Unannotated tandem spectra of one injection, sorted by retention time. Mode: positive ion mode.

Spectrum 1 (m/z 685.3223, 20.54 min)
Ion m/z: 173.1247 186.1600 204.1339 213.0872 341.2727 469.2409 481.2500 551.7784 562.2037 566.7759 612.2861 627.2967 633.2264 643.3398 683.3768 685.3284
Abund: 0.114 0.075 0.070 0.126 0.094 0.074 0.050 0.073 0.073 0.080 0.084 0.075 0.073 0.064 0.051 1.000

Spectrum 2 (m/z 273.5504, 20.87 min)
Ion m/z: 115.0515 152.9910 160.0392 164.0407 171.0072 173.0461 174.9875 198.9308 209.0022 216.9416 230.9270 234.9518 239.9597 244.9278 251.9183 253.9228 257.9642 258.9627
Abund: 0.141 0.123 0.175 0.118 0.278 0.211 0.085 1.000 0.078 0.498 0.086 0.904 0.139 0.074 0.150 0.081 0.254 0.124

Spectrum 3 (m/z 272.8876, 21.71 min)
Ion m/z: 122.0331 130.9986 140.9115 185.9225 198.9284 212.9418 216.9417 218.9393 219.9111 226.9387 231.9041 231.9465 234.8957 234.9511 239.9456 242.9035 257.9690 270.9223
Abund: 0.079 0.079 0.109 0.088 0.562 0.079 0.545 0.084 0.076 0.076 0.092 0.083 0.126 1.000 0.125 0.079 0.229 0.113

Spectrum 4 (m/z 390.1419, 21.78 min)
Ion m/z: 126.9688 152.9897 153.0910 158.9975 165.0089 170.9995 187.0061 196.0118 199.0213 214.0670 221.9239 223.0763 263.0507 275.0670 276.0738 284.0746 293.0772 303.0943
Abund: 0.149 0.170 0.228 0.165 0.215 0.228 0.224 0.168 0.984 0.258 0.191 0.224 0.234 0.673 0.216 1.000 0.553 0.210

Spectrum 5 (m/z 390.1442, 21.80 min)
Ion m/z: 141.0163 153.0904 170.9962 174.0162 181.0135 187.0083 193.1222 194.1332 196.0141 197.0130 199.0230 205.0643 214.0658 272.0585 275.0674 284.0742 293.0799 321.1003
Abund: 0.224 0.221 0.256 0.181 0.242 0.233 0.156 0.248 0.211 0.162 1.000 0.159 0.155 0.219 0.864 0.853 0.730 0.176

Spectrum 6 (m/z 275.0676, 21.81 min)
Ion m/z: 126.9714 138.9624 151.0782 180.9491 189.0211 193.1123 194.1327 198.9285 214.0721 216.9422 223.0744 232.9213 234.9507 239.9552 252.9624 253.0569 257.9712 262.0594
Abund: 0.191 0.109 0.150 0.212 0.107 0.114 0.222 0.623 0.328 0.533 0.428 0.130 1.000 0.145 0.132 0.316 0.314 0.240

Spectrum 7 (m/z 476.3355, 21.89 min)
Ion m/z: 112.1096 145.1004 147.1152 161.1350 193.1076 211.1473 227.1855 245.1861 360.2516 375.2815 396.8607 418.9131 418.9868 420.1428 427.9890 434.2875 435.2911 476.3424
Abund: 0.166 0.142 0.181 0.098 0.102 0.120 0.106 0.166 0.143 0.108 0.093 0.094 0.175 0.114 0.110 0.418 0.185 1.000

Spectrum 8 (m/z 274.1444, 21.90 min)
Ion m/z: 110.9745 138.9692 159.0717 185.8997 186.0814 193.1229 198.9330 205.0667 206.8850 208.9279 216.9424 217.9483 234.9500 235.9531 239.9499 256.1360 257.9691 274.1404
Abund: 0.092 0.135 0.222 0.107 0.097 0.161 0.665 0.182 0.128 0.092 0.703 0.120 1.000 0.108 0.144 0.343 0.189 0.669

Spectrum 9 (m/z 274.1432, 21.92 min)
Ion m/z: 134.9441 158.9302 159.0679 172.0792 173.0747 180.9407 198.9320 199.9251 214.0622 214.9195 216.9410 217.9421 228.1375 234.9512 252.9637 256.1338 257.9759 274.1447
Abund: 0.095 0.105 0.222 0.118 0.095 0.105 0.617 0.107 0.122 0.187 0.654 0.159 0.166 1.000 0.095 0.347 0.101 0.622

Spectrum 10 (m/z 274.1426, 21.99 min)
Ion m/z: 159.0646 160.0728 172.0768 180.9411 185.0814 198.9332 216.9412 226.1239 234.9516 235.9501 239.9444 248.9406 252.9696 256.1358 257.1334 257.9731 272.1272 274.1432
Abund: 0.216 0.125 0.127 0.119 0.228 0.591 0.839 0.131 1.000 0.241 0.117 0.115 0.132 0.265 0.115 0.187 0.295 0.627

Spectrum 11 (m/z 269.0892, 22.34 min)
Ion m/z: 97.9925 124.0098 130.0630 144.0777 147.0588 155.9131 178.9510 181.0736 188.0647 212.9186 231.0491 236.8625 241.0667 248.9297 250.0948 250.8591 257.9920 269.0891
Abund: 0.058 0.042 0.203 0.053 0.051 0.041 0.044 0.062 0.043 0.050 0.043 0.057 0.078 0.046 0.044 0.056 0.107 1.000

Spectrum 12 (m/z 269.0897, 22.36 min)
Ion m/z: 77.9017 97.9916 118.0641 130.0665 132.0765 164.0109 180.9400 181.0742 188.0653 201.1149 212.0417 212.9158 230.0449 230.9297 242.0756 248.9818 257.9931 269.0899
Abund: 0.031 0.032 0.035 0.185 0.066 0.034 0.039 0.039 0.035 0.043 0.047 0.059 0.039 0.041 0.031 0.033 0.045 1.000

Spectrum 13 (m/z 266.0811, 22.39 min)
Ion m/z: 97.9925 130.0648 142.0220 144.0825 146.0573 159.0882 170.0596 181.0729 188.0706 197.0401 201.1013 212.0382 230.0475 241.0677 245.0707 248.0571 257.9957 259.0783
Abund: 0.236 1.000 0.148 0.135 0.142 0.208 0.276 0.126 0.449 0.103 0.160 0.429 0.237 0.561 0.121 0.167 0.118 0.111

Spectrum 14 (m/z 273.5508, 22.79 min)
Ion m/z: 180.9464 182.9326 198.9315 202.9110 205.8962 215.9928 216.9403 217.9401 232.9339 233.9063 234.8997 234.9513 235.9506 237.9216 252.9184 252.9615 257.9712 261.9294
Abund: 0.074 0.113 0.607 0.073 0.066 0.072 0.618 0.118 0.104 0.083 0.077 1.000 0.122 0.075 0.077 0.139 0.234 0.068

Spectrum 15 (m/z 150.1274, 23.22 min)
Ion m/z: 63.8943 110.0020 115.9668 116.9324 120.0813 122.1020 130.0050 134.0953 134.9473 135.1054 136.1069 137.1076 150.1291
Abund: 0.089 0.064 0.136 0.150 0.177 0.074 0.129 0.267 0.079 0.956 0.053 0.065 1.000

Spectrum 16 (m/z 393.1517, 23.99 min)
Ion m/z: 93.0737 152.9906 173.9383 181.0133 193.1272 199.0190 200.0200 217.1124 274.8781 284.0691 290.8936 314.8356 332.8553 346.8717 350.8950 354.8897 377.8948 393.1529
Abund: 0.115 0.128 0.103 0.149 0.124 0.876 0.115 0.153 0.098 0.186 0.146 0.099 0.110 0.097 0.111 0.208 0.153 1.000

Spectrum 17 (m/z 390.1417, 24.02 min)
Ion m/z: 135.0895 153.0892 178.0036 193.1235 196.0158 199.0208 205.0605 214.0674 214.9905 217.1158 233.0831 262.0819 275.0644 284.0717 293.0773 302.0830 302.1219 346.8969
Abund: 0.244 0.405 0.198 0.185 0.205 1.000 0.262 0.290 0.216 0.591 0.203 0.198 0.292 0.741 0.664 0.205 0.383 0.285

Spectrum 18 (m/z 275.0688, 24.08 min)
Ion m/z: 126.0494 134.9424 180.9473 193.1177 195.1306 198.9312 198.9619 199.9274 212.9264 214.0675 216.9414 217.9406 218.9406 223.0746 234.9516 253.0529 257.9666 272.9184
Abund: 0.100 0.110 0.100 0.106 0.141 0.741 0.264 0.158 0.105 0.228 0.915 0.132 0.120 0.161 1.000 0.139 0.242 0.139

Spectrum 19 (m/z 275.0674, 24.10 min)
Ion m/z: 175.1071 180.9454 190.9393 194.1356 194.9036 198.9296 199.9337 200.9162 205.0656 212.9221 216.9408 217.9411 224.0354 234.9544 239.9515 242.9059 252.9591 257.9677
Abund: 0.077 0.118 0.115 0.106 0.100 0.745 0.084 0.089 0.107 0.111 0.597 0.189 0.078 1.000 0.094 0.089 0.093 0.281

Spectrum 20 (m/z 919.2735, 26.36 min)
Ion m/z: 266.1686 664.6492 684.4189 690.7213 843.5632 919.2817
Abund: 0.952 0.984 0.968 1.000 0.984 0.984

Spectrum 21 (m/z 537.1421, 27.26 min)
Ion m/z: 143.0792 160.0399 162.0582 165.0623 171.0607 182.0257 183.0260 239.0400 270.0880 296.0738 323.0939 350.0954 358.0743 398.0782 399.0819 436.8335 466.0857 466.1223
Abund: 0.066 0.051 0.055 0.339 0.102 0.502 0.062 0.200 0.088 0.049 0.049 0.078 0.069 1.000 0.115 0.051 0.050 0.067

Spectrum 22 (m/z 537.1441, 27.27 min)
Ion m/z: 143.0840 162.0557 165.0628 171.0603 174.0587 182.0251 239.0434 240.0390 270.0770 314.0883 340.0729 352.9397 358.0762 370.0753 398.0791 399.0786 466.1113 498.5027
Abund: 0.075 0.146 0.559 0.190 0.065 0.378 0.345 0.076 0.137 0.088 0.054 0.075 0.055 0.096 1.000 0.128 0.083 0.061

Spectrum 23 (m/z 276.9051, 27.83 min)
Ion m/z: 134.9402 162.9416 180.9433 198.9325 200.9434 208.9313 212.9229 216.9412 218.9339 221.9382 234.9501 235.9468 236.9487 239.9524 252.0925 252.9655 254.9586 257.9691
Abund: 0.120 0.088 0.088 0.350 0.103 0.082 0.067 1.000 0.065 0.064 0.573 0.069 0.091 0.117 0.073 0.084 0.073 0.243

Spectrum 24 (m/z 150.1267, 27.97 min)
Ion m/z: 69.9610 110.9697 116.9342 120.0798 121.0911 122.0920 130.0026 134.0979 134.9410 135.1046 136.1027 150.1275
Abund: 0.072 0.058 0.212 0.086 0.060 0.067 0.080 0.217 0.153 1.000 0.094 0.812

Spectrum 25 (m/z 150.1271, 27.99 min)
Ion m/z: 86.0996 106.0710 106.9025 106.9618 107.0704 109.9442 116.9349 120.0783 121.0855 130.0085 133.0732 133.9817 134.0963 134.9391 135.1045 136.1052 148.0924 150.1261
Abund: 0.048 0.056 0.043 0.039 0.040 0.041 0.042 0.117 0.040 0.068 0.031 0.091 0.260 0.091 1.000 0.109 0.046 0.561

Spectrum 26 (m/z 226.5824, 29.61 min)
Ion m/z: 98.9721 107.0502 110.9701 131.0844 138.9635 149.0947 164.9279 166.9567 173.0265 175.1051 184.9335 184.9710 197.0646 199.0555 206.0712 207.9855 215.0773 217.0510
Abund: 0.143 0.084 0.155 0.101 0.118 0.098 0.130 0.129 0.091 0.133 0.083 0.138 0.271 0.120 0.254 0.135 1.000 0.119

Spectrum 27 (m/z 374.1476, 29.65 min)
Ion m/z: 115.0401 141.0150 152.9857 173.0060 178.0017 187.0055 196.0136 197.0667 199.0229 206.0691 215.0752 263.0829 264.0795 267.0701 276.0759 285.0818 287.0867 305.1037
Abund: 0.152 0.176 0.202 0.158 0.169 0.203 0.240 0.228 0.706 0.238 0.302 0.169 0.159 0.429 1.000 0.630 0.189 0.281

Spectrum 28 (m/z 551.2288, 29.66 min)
Ion m/z: 152.9871 173.0076 197.0629 206.0702 214.9832 215.0781 264.0781 267.0678 275.0173 276.0770 285.0810 286.0847 287.0855 294.0868 309.1005 365.1395 374.1516 374.6501
Abund: 0.077 0.075 0.087 0.150 0.081 0.157 0.094 0.097 0.084 0.372 1.000 0.151 0.072 0.127 0.087 0.100 0.448 0.150

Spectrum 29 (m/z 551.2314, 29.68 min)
Ion m/z: 174.0203 178.0020 187.0075 196.0122 197.0666 206.0718 214.9872 215.0754 232.9989 264.0751 267.0723 275.0285 276.0764 285.0816 286.0833 294.0854 374.1497 375.1495
Abund: 0.066 0.077 0.080 0.074 0.101 0.118 0.070 0.115 0.086 0.120 0.134 0.082 0.472 1.000 0.089 0.159 0.423 0.110

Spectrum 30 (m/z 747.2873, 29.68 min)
Ion m/z: 214.9866 223.9897 232.9979 275.0025 330.9982 384.1049 391.0193 393.1223 402.1211 403.1224 451.8089 481.1397 551.1454 569.1527 570.1606 570.1960 570.7040 571.1923
Abund: 0.435 0.164 0.277 0.174 0.165 0.255 0.255 0.597 0.479 0.156 0.224 0.345 0.420 1.000 0.410 0.524 0.290 0.247

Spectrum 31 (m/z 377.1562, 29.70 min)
Ion m/z: 97.0287 110.9769 115.0372 126.9687 134.9775 141.0152 165.0107 170.9949 178.0041 181.0107 187.0033 199.0219 200.0289 206.0695 215.0745 276.0708 338.8746 377.1578
Abund: 0.064 0.081 0.062 0.074 0.064 0.093 0.053 0.068 0.057 0.156 0.085 1.000 0.051 0.051 0.053 0.051 0.069 0.927

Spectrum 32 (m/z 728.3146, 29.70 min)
Ion m/z: 187.0077 196.0117 199.0214 206.0710 215.0753 267.0690 276.0739 285.0813 294.0846 373.0971 374.1490 374.6502 375.1508 377.1575 378.1583 462.1647 551.2270 551.7357
Abund: 0.094 0.120 0.328 0.080 0.094 0.147 0.265 0.354 0.081 0.270 1.000 0.369 0.147 0.691 0.143 0.123 0.077 0.103

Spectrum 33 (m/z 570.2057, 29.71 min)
Ion m/z: 152.9925 196.9837 201.9986 221.0626 224.0016 259.9453 267.0479 270.9520 271.0519 304.0619 352.9290 392.0705 393.1238 393.4461 395.1088 402.1274 481.1343 481.1659
Abund: 0.135 0.122 0.127 0.131 0.152 0.153 0.116 0.115 0.111 0.126 0.204 0.152 0.577 0.133 0.122 1.000 0.196 0.182

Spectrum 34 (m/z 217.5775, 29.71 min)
Ion m/z: 98.9759 107.0518 110.9748 135.0810 157.0560 161.0721 163.1100 166.0665 167.0639 174.9987 175.0619 184.0760 197.0649 197.9785 199.0397 203.0426 206.0717 215.0747
Abund: 0.128 0.094 0.102 0.126 0.104 0.111 0.078 0.094 0.088 0.081 0.116 0.110 0.267 0.094 0.084 0.081 0.533 1.000

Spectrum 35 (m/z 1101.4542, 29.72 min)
Ion m/z: 214.9858 330.9954 349.0083 373.0095 391.0190 393.1221 402.1295 453.1397 479.1262 481.1272 481.6541 509.1357 551.1420 569.1515 570.1495 747.2874 748.2847 749.2940
Abund: 0.222 0.526 0.234 0.217 0.703 1.000 0.750 0.240 0.262 0.335 0.248 0.318 0.764 0.612 0.198 0.861 0.378 0.199

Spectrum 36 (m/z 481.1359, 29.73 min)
Ion m/z: 134.9798 144.9877 152.9852 154.9673 158.9968 186.9926 214.9916 232.9976 242.9813 262.9930 331.1313 402.1296 411.1274 439.1276 440.1334 441.1390 457.1396 458.1393
Abund: 0.102 0.107 0.169 0.119 0.241 0.365 0.258 0.138 0.114 0.107 0.130 0.368 0.211 1.000 0.217 0.121 0.271 0.145

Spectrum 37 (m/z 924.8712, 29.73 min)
Ion m/z: 313.0606 393.1184 394.1265 395.1302 402.1211 403.1265 481.1234 481.1540 570.2077 570.7101 571.2263 747.2833 747.7897 747.7990 748.2896 922.0025 922.1402 923.0120
Abund: 0.092 0.245 0.090 0.054 0.207 0.056 0.066 0.056 0.307 0.131 0.073 0.245 0.071 0.180 0.071 1.000 0.057 0.259

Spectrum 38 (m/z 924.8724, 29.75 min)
Ion m/z: 292.0512 313.0631 350.1275 363.1109 385.1266 393.1257 394.1245 399.1421 402.1292 403.1280 482.1400 570.2028 570.7060 571.2111 747.2834 747.7921 922.0057 923.0056
Abund: 0.067 0.058 0.052 0.062 0.061 0.217 0.111 0.042 0.161 0.081 0.051 0.260 0.165 0.070 0.179 0.193 1.000 0.298

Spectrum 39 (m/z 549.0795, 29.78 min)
Ion m/z: 141.0195 174.0211 187.0034 197.0608 206.0730 215.0731 264.0781 267.0740 276.0778 284.0289 285.0811 294.0798 305.1166 365.1445 374.1523 374.6523 375.1150 393.1170
Abund: 0.080 0.076 0.077 0.069 0.232 0.093 0.072 0.085 0.312 0.107 1.000 0.123 0.077 0.082 0.316 0.217 0.088 0.078

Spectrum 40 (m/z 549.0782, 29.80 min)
Ion m/z: 115.0401 141.0167 186.9987 196.0159 197.0644 206.0659 214.9849 264.0725 276.0756 284.0293 285.0821 286.0901 287.0876 294.0878 365.1454 373.0887 374.1487 374.6553
Abund: 0.165 0.097 0.093 0.103 0.103 0.232 0.112 0.158 0.340 0.138 1.000 0.166 0.097 0.185 0.134 0.093 0.361 0.126

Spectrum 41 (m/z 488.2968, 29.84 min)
Ion m/z: 274.8792 314.8581 332.8667 350.8738 374.8224 378.8646 392.8311 410.8397 410.9977 411.8395 413.2647 414.2592 428.8586 446.8663 447.8607 464.8797 470.2898 488.2951
Abund: 0.105 0.274 0.165 0.132 0.135 0.091 0.291 0.210 0.095 0.088 0.150 0.149 0.173 0.159 0.166 0.149 0.120 1.000

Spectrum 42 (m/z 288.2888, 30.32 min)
Ion m/z: 106.0874 192.8995 202.9435 203.9275 208.8771 208.9029 212.0670 213.8715 215.9087 222.9166 234.9460 235.8936 240.9139 247.0592 253.8936 260.9131 270.2727 288.2916
Abund: 0.153 0.070 0.084 0.134 0.079 0.078 0.073 0.093 0.071 0.085 0.064 0.075 0.065 0.064 0.082 0.134 0.093 1.000

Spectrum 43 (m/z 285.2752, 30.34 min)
Ion m/z: 106.0886 124.9762 153.9211 180.1443 194.9245 194.9439 198.9319 206.8907 231.9438 233.8940 234.8900 242.9111 251.9100 252.9020 260.9213 261.9154 278.1418 283.2478
Abund: 0.798 0.580 0.538 0.496 0.555 0.563 0.386 0.521 0.487 0.395 0.605 0.445 0.471 0.933 1.000 0.958 0.538 0.487

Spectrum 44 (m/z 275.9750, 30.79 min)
Ion m/z: 134.9398 152.9521 180.9445 198.9304 200.9235 201.9198 214.9184 215.8942 216.9432 217.9414 234.9513 236.9509 239.9724 240.9495 252.9633 254.0720 257.9660 270.9153
Abund: 0.209 0.078 0.094 1.000 0.109 0.080 0.213 0.124 0.468 0.122 0.935 0.133 0.125 0.088 0.210 0.088 0.246 0.080

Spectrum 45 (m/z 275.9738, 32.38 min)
Ion m/z: 140.9159 180.9483 198.9299 199.9277 199.9633 201.9135 213.9143 216.9418 217.9343 218.9444 221.9207 225.9094 230.9201 234.9507 235.9581 239.9006 257.9656 259.9331
Abund: 0.128 0.167 0.558 0.078 0.081 0.091 0.080 0.638 0.121 0.077 0.080 0.136 0.086 1.000 0.196 0.091 0.148 0.082

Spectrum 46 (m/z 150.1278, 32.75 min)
Ion m/z: 106.0582 106.9638 107.0723 116.9326 117.0604 119.9670 120.0815 121.0821 124.9775 130.0068 132.0720 133.9781 134.0961 134.9410 135.1041 136.1078 148.1139 150.1293
Abund: 0.025 0.027 0.032 0.034 0.033 0.035 0.045 0.062 0.064 0.026 0.026 0.038 0.215 0.131 1.000 0.055 0.033 0.745

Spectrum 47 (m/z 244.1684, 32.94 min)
Ion m/z: 159.0638 172.0749 173.9261 176.9000 182.9409 184.9390 185.8956 194.9110 203.9186 212.9209 215.9440 221.9256 230.9285 231.9346 239.9016 239.9329 242.1508 244.1716
Abund: 0.219 0.113 0.072 0.119 0.074 0.112 0.126 0.158 0.087 0.072 0.072 0.112 0.091 0.074 0.078 0.074 0.078 1.000

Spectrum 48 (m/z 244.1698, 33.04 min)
Ion m/z: 130.0652 132.0782 146.9214 158.0538 159.0671 160.0718 172.0762 173.0834 173.9390 176.8968 177.1049 185.9058 187.0917 203.9115 216.1396 221.9253 239.9153 244.1702
Abund: 0.030 0.025 0.025 0.030 0.393 0.099 0.128 0.062 0.022 0.048 0.022 0.055 0.020 0.030 0.020 0.030 0.020 1.000

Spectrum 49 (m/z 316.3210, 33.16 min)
Ion m/z: 102.0999 106.0872 180.9438 212.9312 249.9074 252.9172 259.8997 266.8759 268.9040 276.9067 288.8334 290.2271 291.8934 296.9229 298.3210 316.3230
Abund: 0.044 0.106 0.038 0.046 0.039 0.047 0.031 0.034 0.047 0.031 0.047 0.047 0.049 0.029 0.034 1.000

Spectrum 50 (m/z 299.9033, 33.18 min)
Ion m/z: 121.1019 194.9076 211.2090 212.9255 215.9326 216.8948 252.2695 264.2693 265.2628 282.2807 283.2827 284.2878
Abund: 0.024 0.027 0.029 0.029 0.022 0.022 0.105 0.085 0.034 1.000 0.241 0.040

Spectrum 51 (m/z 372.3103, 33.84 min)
Ion m/z: 107.0849 147.1290 180.9609 185.9056 256.8527 272.8834 286.1904 311.8894 313.2387 324.3703 336.8698 337.8752 337.9033 338.2249 346.8766 354.8835 370.3632 372.3134
Abund: 0.109 0.081 0.081 0.075 0.075 0.078 0.076 0.113 0.074 0.076 0.141 0.076 0.079 0.076 0.076 0.145 0.078 1.000

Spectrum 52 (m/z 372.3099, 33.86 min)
Ion m/z: 144.0996 211.2058 272.8913 282.8540 290.8909 291.8925 302.9247 313.2402 314.2322 318.8599 324.2953 326.3427 327.8737 332.8864 336.8661 354.8830 355.8810 372.3102
Abund: 0.114 0.050 0.042 0.043 0.054 0.048 0.045 0.096 0.054 0.054 0.042 0.040 0.065 0.044 0.052 0.111 0.045 1.000

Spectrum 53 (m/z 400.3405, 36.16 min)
Ion m/z: 124.9948 144.1014 163.0130 245.8757 260.9045 290.9041 303.9732 319.1913 321.2080 337.1971 339.2135 346.2045 348.8569 355.8701 370.8954 380.3195 398.7553 400.3427
Abund: 0.062 0.105 0.114 0.093 0.056 0.082 0.062 0.097 0.111 0.149 0.141 0.058 0.074 0.095 0.066 0.063 0.075 1.000

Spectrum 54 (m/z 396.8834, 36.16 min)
Ion m/z: 144.1036 201.0710 247.9646 291.8474 312.3869 319.1940 319.3798 321.2088 321.3832 327.1612 337.2072 341.2628 342.8503 353.1862 354.8645 358.3609 359.8572 360.3356
Abund: 0.716 0.315 0.420 0.352 0.284 1.000 0.376 0.278 0.352 0.414 0.574 0.321 0.370 0.352 0.302 0.556 0.290 0.432

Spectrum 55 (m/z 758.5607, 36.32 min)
Ion m/z: 104.1081 124.9965 184.0751 185.0822 186.0845 250.0859 678.7001
Abund: 0.043 0.079 1.000 0.099 0.065 0.062 0.042

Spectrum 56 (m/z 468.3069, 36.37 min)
Ion m/z: 104.1040 124.9972 184.0720 185.0749 186.0813 186.2019 251.9436 351.8908 382.4430 382.8690 392.8355 398.9065 426.8235 433.1182
Abund: 0.131 0.118 1.000 0.092 0.093 0.055 0.095 0.088 0.093 0.067 0.111 0.088 0.108 0.107

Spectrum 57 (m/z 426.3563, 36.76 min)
Ion m/z: 95.0836 121.0970 135.1150 144.1044 184.0773 233.1748 273.8714 303.3794 309.9011 317.8291 340.8984 343.1949 362.8631 367.2691 367.2954 368.2895 368.8675 426.3572
Abund: 0.038 0.029 0.037 0.126 0.033 0.026 0.029 0.025 0.026 0.032 0.025 0.041 0.033 0.047 0.042 0.028 0.033 1.000

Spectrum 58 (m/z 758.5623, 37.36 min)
Ion m/z: 124.9987 146.9792 184.0739 185.0736 714.1961 756.5580 758.5651
Abund: 0.035 0.040 1.000 0.105 0.054 0.048 0.118

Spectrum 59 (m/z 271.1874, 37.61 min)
Ion m/z: 136.9332 159.0680 168.0840 172.0777 175.0449 183.0730 184.0764 185.0820 186.0907 198.0959 214.9165 220.9510 228.9203 242.9204 260.9279 261.9083 269.1158 271.1884
Abund: 0.174 0.257 0.204 0.251 0.160 0.177 1.000 0.994 0.320 0.265 0.193 0.180 0.152 0.180 0.177 0.171 0.160 0.804

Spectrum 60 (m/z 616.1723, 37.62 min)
Ion m/z: 279.2180 410.8406 497.4349 498.1589 510.7853 514.7784 543.1262 545.1537 555.1607 556.1508 557.1567 558.1625 559.1522 559.1900 578.0553 598.2123 614.1540 616.1727
Abund: 0.075 0.068 0.083 0.101 0.076 0.076 0.077 0.055 0.062 0.109 0.463 0.264 0.067 0.093 0.088 0.077 0.121 1.000

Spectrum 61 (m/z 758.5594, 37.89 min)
Ion m/z: 146.9830 166.0621 184.0726 185.0818 461.2825 756.5028 756.5551 758.5693
Abund: 0.060 0.072 1.000 0.060 0.072 0.050 0.060 0.338

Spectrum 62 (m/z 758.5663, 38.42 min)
Ion m/z: 125.0014 184.0735 185.0771 186.0704 551.4817 756.5548
Abund: 0.025 1.000 0.086 0.042 0.028 0.044

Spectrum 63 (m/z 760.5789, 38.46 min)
Ion m/z: 53.0413 98.9841 104.1083 124.9989 146.9772 166.0597 184.0737 185.0782 186.0742 478.3113 496.3384 642.3602 757.5471 758.5653 760.5858
Abund: 0.032 0.033 0.048 0.037 0.026 0.031 1.000 0.062 0.020 0.023 0.029 0.031 0.033 0.215 0.130

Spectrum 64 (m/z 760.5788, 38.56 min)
Ion m/z: 184.0735 185.0764 694.6852 758.5684 758.7011
Abund: 1.000 0.202 0.056 0.262 0.055

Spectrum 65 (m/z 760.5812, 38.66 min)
Ion m/z: 104.1036 124.9983 146.9822 184.0744 185.0782 756.5778 758.5688 760.5854
Abund: 0.023 0.032 0.024 1.000 0.091 0.043 0.135 0.140

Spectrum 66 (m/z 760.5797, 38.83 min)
Ion m/z: 147.8772 163.0224 184.0736 184.1326 185.0771 186.0795 203.0427 483.9756 570.3885 676.6549 687.4333 757.6132 758.5686 760.5842
Abund: 0.025 0.026 1.000 0.020 0.090 0.052 0.024 0.033 0.025 0.025 0.024 0.030 0.139 0.132

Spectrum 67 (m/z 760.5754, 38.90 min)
Ion m/z: 125.0003 184.0742 185.0793 672.7100 756.5182 758.5724 760.5841
Abund: 0.051 1.000 0.041 0.061 0.049 0.229 0.252

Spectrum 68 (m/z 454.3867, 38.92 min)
Ion m/z: 97.0983 135.1247 144.1033 149.1290 177.0072 291.3388 312.8805 319.1937 380.8449 392.8083 394.8505 396.8485 414.8607 415.2590 429.1606 432.0359 434.1460 454.3875
Abund: 0.059 0.049 0.118 0.105 0.051 0.053 0.053 0.037 0.048 0.041 0.045 0.046 0.061 0.041 0.052 0.053 0.051 1.000

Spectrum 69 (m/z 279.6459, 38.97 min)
Ion m/z: 95.0910 104.1066 112.9893 124.9998 136.9310 139.0309 162.9459 166.0654 180.9591 181.0273 184.0751 185.0774 193.9408 194.9110 218.9398 236.0375 240.0505 240.1003
Abund: 0.234 0.360 0.455 0.535 0.165 0.192 0.202 0.167 0.242 0.219 0.711 0.159 0.167 0.196 0.147 0.157 0.147 1.000

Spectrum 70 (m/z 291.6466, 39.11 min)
Ion m/z: 104.1037 112.9904 124.9997 133.0307 136.9321 162.9430 166.0639 166.9259 174.9052 175.0735 180.9483 181.0271 184.0728 193.9433 198.0485 223.8918 240.1010 248.9173
Abund: 0.675 0.378 0.583 0.272 0.480 0.389 0.314 0.226 0.216 0.208 0.233 0.226 0.937 0.230 0.216 0.212 1.000 0.258

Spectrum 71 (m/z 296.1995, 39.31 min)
Ion m/z: 140.9134 159.0625 168.0785 172.0753 184.0777 185.0814 186.0887 212.9185 213.9651 214.9156 215.9296 232.9244 242.9258 250.9403 255.1414 260.9226 277.2448 296.2025
Abund: 0.102 0.115 0.086 0.137 1.000 0.739 0.087 0.066 0.060 0.085 0.061 0.080 0.055 0.075 0.057 0.052 0.056 0.595

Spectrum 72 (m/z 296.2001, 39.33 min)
Ion m/z: 132.9082 140.9177 141.9141 158.9282 159.0666 159.0968 160.0772 168.0810 170.9274 172.0736 173.0772 184.0763 185.0835 214.9183 258.9275 261.8983 276.9167 296.2016
Abund: 0.053 0.127 0.052 0.132 0.288 0.056 0.077 0.115 0.080 0.102 0.088 1.000 0.563 0.127 0.057 0.054 0.074 0.645

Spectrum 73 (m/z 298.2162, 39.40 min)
Ion m/z: 140.9159 159.0700 160.0721 172.0770 172.1083 184.0766 185.0772 186.0874 194.9138 198.0921 211.1064 212.9199 214.9212 232.9359 247.1483 276.9476 296.1992 298.2174
Abund: 0.130 0.919 0.103 0.576 0.112 0.480 0.289 0.164 0.097 0.112 0.128 0.281 0.143 0.120 0.120 0.106 0.187 1.000

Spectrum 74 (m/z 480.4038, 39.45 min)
Ion m/z: 136.9298 137.1380 144.0999 151.1130 151.1471 216.0661 233.9227 299.9115 300.8452 307.8928 337.2772 417.1217 421.7510 432.8192 456.8020 460.2879 478.2776 480.4049
Abund: 0.060 0.072 0.124 0.072 0.062 0.114 0.079 0.082 0.098 0.079 0.078 0.078 0.079 0.065 0.082 0.074 0.103 1.000

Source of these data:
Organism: Homo sapiens
Acquired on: maXis
Study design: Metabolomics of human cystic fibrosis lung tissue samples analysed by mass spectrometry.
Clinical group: cystic fibrosis
Material: lung tissue
Method: maXis instrument
Study: CysticFibrosis LungTissue
